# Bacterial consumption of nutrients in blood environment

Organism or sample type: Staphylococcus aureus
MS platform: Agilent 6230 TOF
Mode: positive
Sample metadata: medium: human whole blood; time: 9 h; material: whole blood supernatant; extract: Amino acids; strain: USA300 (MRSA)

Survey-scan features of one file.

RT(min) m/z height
5.02 539.391 1.2e4
5.02 463.213 1.2e4
5.02 283.047 1.2e4
5.02 411.052 1.2e4
5.02 296.145 8.1e3
5.02 222.115 7.5e3
5.02 369.254 7.2e3
5.02 481.275 6.6e3
5.04 81.988 1.4e4
5.04 329.148 1.0e4
5.04 281.139 7.6e3
5.04 318.300 7.3e3
5.04 231.124 7.2e3
5.04 447.177 6.6e3
5.05 78.091 3.3e4
5.05 553.375 3.0e4
5.05 367.157 1.2e4
5.05 402.352 1.1e4
5.05 399.192 9.9e3
5.05 389.139 8.7e3
5.05 293.175 8.6e3
5.05 177.140 7.1e3
5.05 318.237 6.7e3
5.05 352.243 6.7e3
5.07 311.135 2.0e4
5.07 302.308 2.0e4
5.07 585.272 1.8e4
5.07 485.265 1.4e4
5.07 142.094 1.4e4
5.07 399.249 1.3e4
5.07 507.226 9.1e3
5.07 465.238 8.2e3
5.07 421.251 7.6e3
5.07 339.195 7.4e3
5.09 350.131 2.0e4
5.09 136.122 9.2e3
5.09 148.131 8.6e3
5.09 819.620 8.1e3
5.09 405.116 7.8e3
5.09 575.483 6.6e3
5.10 287.074 2.4e4
5.10 227.083 1.5e4
5.10 749.555 1.1e4
5.10 210.053 9.4e3
5.10 312.214 8.5e3
5.10 309.053 8.4e3
5.10 116.061 8.0e3
5.10 329.283 7.8e3
5.10 230.249 6.7e3
5.12 188.126 3.2e4
5.12 431.178 1.9e4
5.12 527.165 1.6e4
5.12 554.376 1.3e4
5.12 272.262 1.2e4
5.12 881.365 1.1e4
5.12 475.302 9.4e3
5.12 344.146 9.2e3
5.12 249.065 9.0e3
5.12 791.578 8.9e3
5.12 334.160 7.7e3
5.14 798.540 3.7e4
5.14 226.146 2.9e4
5.14 252.114 2.8e4
5.14 834.599 2.1e4
5.14 772.593 1.4e4
5.14 532.236 1.2e4
5.14 728.568 1.1e4
5.14 370.176 1.1e4
5.14 193.097 8.7e3
5.14 107.048 8.5e3
5.14 719.515 8.1e3
5.14 849.564 7.4e3
5.14 823.549 7.0e3
5.15 175.075 3.6e4
5.15 328.286 2.8e4
5.15 824.557 2.6e4
5.15 624.372 2.3e4
5.15 828.540 1.6e4
5.15 286.274 1.2e4
5.15 767.564 1.1e4
5.15 349.178 1.0e4
5.15 820.555 1.0e4
5.15 229.091 9.8e3
5.15 386.181 7.6e3
5.15 764.555 7.0e3
5.17 680.489 3.6e4
5.17 209.104 3.4e4
5.17 744.586 1.8e4
5.17 1118.469 1.4e4
5.17 310.127 1.3e4
5.17 551.390 9.4e3
5.17 746.570 9.2e3
5.17 300.206 8.6e3
5.17 1096.494 8.3e3
5.17 178.011 8.1e3
5.17 317.152 8.0e3
5.17 202.144 7.3e3
5.17 556.362 7.3e3
5.19 295.163 3.6e4
5.19 149.062 2.6e4
5.19 212.134 2.2e4
5.19 297.063 2.1e4
5.19 312.121 1.7e4
5.19 526.250 1.2e4
5.19 332.115 1.0e4
5.19 220.041 9.0e3
5.19 116.057 8.9e3
5.19 268.115 8.4e3
5.19 715.572 7.9e3
5.19 412.189 7.4e3
5.19 821.549 6.8e3
5.20 739.518 3.6e4
5.20 355.123 2.0e4
5.20 871.320 1.6e4
5.20 210.114 1.5e4
5.20 706.261 9.6e3
5.20 381.203 7.2e3
5.22 136.069 2.6e4
5.22 751.571 2.5e4
5.22 490.225 1.8e4
5.22 742.556 1.4e4
5.22 119.017 1.4e4
5.22 418.373 1.2e4
5.22 549.084 1.2e4
5.22 444.327 8.5e3
5.22 250.167 7.1e3
5.24 493.285 3.2e4
5.24 848.305 2.7e4
5.24 741.531 2.6e4
5.24 189.089 1.9e4
5.24 1073.709 1.7e4
5.24 526.418 1.5e4
5.24 498.251 1.3e4
5.24 282.126 1.2e4
5.24 214.255 1.0e4
5.25 536.276 3.7e4
5.25 192.159 3.7e4
5.25 673.530 3.0e4
5.25 427.260 1.9e4
5.25 246.245 1.9e4
5.25 590.404 1.8e4
5.25 798.328 1.6e4
5.25 716.398 1.5e4
5.25 695.506 1.4e4
5.25 193.091 1.4e4
5.25 816.286 1.2e4
5.25 550.387 1.2e4
5.25 591.394 1.1e4
5.25 664.458 1.1e4
5.25 202.218 1.0e4
5.25 365.185 1.0e4
5.25 520.334 9.5e3
5.25 318.302 8.5e3
5.25 699.532 8.2e3
5.25 388.262 7.7e3
5.25 479.256 7.3e3
5.27 646.508 2.7e4
5.27 411.260 2.6e4
5.27 312.215 1.9e4
5.27 492.267 1.9e4
5.27 568.342 1.9e4
5.27 56.050 1.8e4
5.27 508.384 1.8e4
5.27 591.319 1.7e4
5.27 393.225 1.7e4
5.27 572.363 1.4e4
5.27 314.230 1.3e4
5.27 576.380 1.1e4
5.27 69.068 1.0e4
5.27 570.355 9.7e3
5.27 558.264 8.9e3
5.27 545.353 8.5e3
5.27 717.384 8.0e3
5.27 824.222 7.3e3
5.27 426.227 6.7e3
5.29 310.205 2.4e4
5.29 57.060 2.3e4
5.29 164.127 1.7e4
5.29 450.252 1.7e4
5.29 235.096 1.5e4
5.29 632.493 1.3e4
5.29 624.342 1.2e4
5.29 548.359 1.1e4
5.29 322.189 1.1e4
5.29 580.321 1.1e4
5.29 272.189 9.2e3
5.29 439.286 9.1e3
5.29 287.191 8.6e3
5.29 483.259 7.3e3
5.29 879.284 7.0e3
5.30 271.156 3.2e4
5.30 286.204 3.1e4
5.30 263.091 2.5e4
5.30 290.165 2.4e4
5.30 711.540 1.9e4
5.30 158.152 1.6e4
5.30 129.066 1.6e4
5.30 156.138 7.4e3
5.32 291.049 2.6e4
5.32 659.412 1.5e4
